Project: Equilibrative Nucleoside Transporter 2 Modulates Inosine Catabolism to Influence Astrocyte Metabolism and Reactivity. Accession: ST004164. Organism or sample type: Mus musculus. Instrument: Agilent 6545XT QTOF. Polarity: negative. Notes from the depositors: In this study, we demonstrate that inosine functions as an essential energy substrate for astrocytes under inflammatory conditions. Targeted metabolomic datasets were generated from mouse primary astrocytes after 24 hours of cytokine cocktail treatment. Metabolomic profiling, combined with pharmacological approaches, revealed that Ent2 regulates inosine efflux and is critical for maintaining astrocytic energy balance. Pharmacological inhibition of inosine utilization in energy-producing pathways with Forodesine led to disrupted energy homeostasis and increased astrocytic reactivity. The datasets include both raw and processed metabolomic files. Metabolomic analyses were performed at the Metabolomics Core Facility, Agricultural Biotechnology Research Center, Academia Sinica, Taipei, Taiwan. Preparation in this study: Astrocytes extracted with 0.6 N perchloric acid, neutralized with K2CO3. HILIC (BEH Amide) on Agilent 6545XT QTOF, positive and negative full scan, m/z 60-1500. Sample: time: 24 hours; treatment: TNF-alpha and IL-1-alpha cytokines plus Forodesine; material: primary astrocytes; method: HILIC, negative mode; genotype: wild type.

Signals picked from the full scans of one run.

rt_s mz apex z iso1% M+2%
644 272.1 3.1e2 - - -
644 456.0 2.9e2 - - -
645 372.1 3.3e2 - - -
645 489.1 3.2e2 - - -
646 550.4 3.2e2 - - -
646 66.0 3.3e2 - - -
647 544.8 3.0e2 - - -
647 468.7 3.6e2 - - -
648 97.0 3.3e2 - - -
648 608.1 2.4e2 - - -
650 462.6 3.5e2 - - -
650 463.4 3.3e2 - - -
650 335.9 2.5e2 - - -
651 471.4 2.9e2 - - -
651 347.1 3.2e2 - - -
652 456.0 2.8e2 - - -
653 237.6 3.3e2 - - -
653 372.1 3.2e2 - - -
653 373.1 2.8e2 - - -
654 489.1 3.0e2 - - -
657 456.0 3.4e2 - - -
657 404.1 3.1e2 - - -
657 361.0 3.1e2 - - -
658 337.9 2.8e2 - - -
658 477.4 2.7e2 - - -
659 272.1 3.4e2 - - -
660 467.3 3.2e2 - - -
660 608.1 3.3e2 - - -
660 463.4 3.0e2 - - -
661 451.5 2.8e2 - - -
662 312.1 3.3e2 - - -
665 234.9 3.4e2 - - -
665 116.9 2.8e2 - - -
665 361.0 2.8e2 - - -
666 404.1 3.0e2 - - -
666 484.4 3.0e2 - - -
666 373.1 2.7e2 - - -
667 608.1 2.9e2 - - -
671 550.1 3.5e2 - - -
674 623.1 3.0e2 - - -
675 310.9 2.7e2 - - -
676 474.9 3.0e2 - - -
677 282.7 3.2e2 - - -
677 307.5 3.4e2 - - -
679 550.8 2.9e2 - - -
680 474.8 3.2e2 - - -
680 434.1 3.1e2 - - -
682 475.0 2.8e2 - - -
684 352.4 3.3e2 - - -
684 455.9 3.5e2 - - -
685 460.1 3.5e2 - - -
685 512.6 3.4e2 - - -
685 545.1 3.5e2 - - -
686 234.9 3.5e2 - - -
686 414.9 2.9e2 - - -
687 495.1 3.0e2 - - -
688 167.0 3.1e2 - - -
690 259.1 2.7e2 - - -
690 467.5 3.3e2 - - -
691 616.6 2.9e2 - - -
691 419.1 3.4e2 - - -
692 353.1 3.0e2 - - -
693 451.9 3.5e2 - - -
694 373.1 3.2e2 - - -
694 544.1 3.5e2 - - -
694 550.8 3.1e2 - - -
695 471.3 3.4e2 - - -
695 395.1 2.5e2 - - -
696 545.1 3.5e2 - - -
696 347.1 3.0e2 - - -
696 454.1 3.4e2 - - -
697 451.7 3.5e2 - - -
698 457.1 3.0e2 - - -
700 495.1 2.5e2 - - -
701 550.8 2.9e2 - - -
703 312.1 3.3e2 - - -
703 516.6 3.1e2 - - -
703 62.0 2.9e2 - - -
704 307.6 3.2e2 - - -
704 425.6 3.1e2 - - -
705 329.1 3.4e2 - - -
707 623.4 2.8e2 - - -
708 474.7 2.9e2 - - -
710 475.1 2.9e2 - - -
711 544.1 3.5e2 - - -
711 423.1 2.8e2 - - -
711 307.6 2.4e2 - - -
712 516.6 2.5e2 - - -
713 175.0 3.5e2 - - -
713 272.1 3.5e2 - - -
713 312.0 2.7e2 - - -
714 426.6 2.7e2 - - -
715 373.1 3.4e2 - - -
715 445.0 3.2e2 - - -
716 62.0 3.4e2 - - -
720 622.8 3.2e2 - - -
721 451.8 3.0e2 - - -
722 456.3 3.3e2 - - -
722 312.1 2.9e2 - - -
723 179.0 2.8e2 - - -
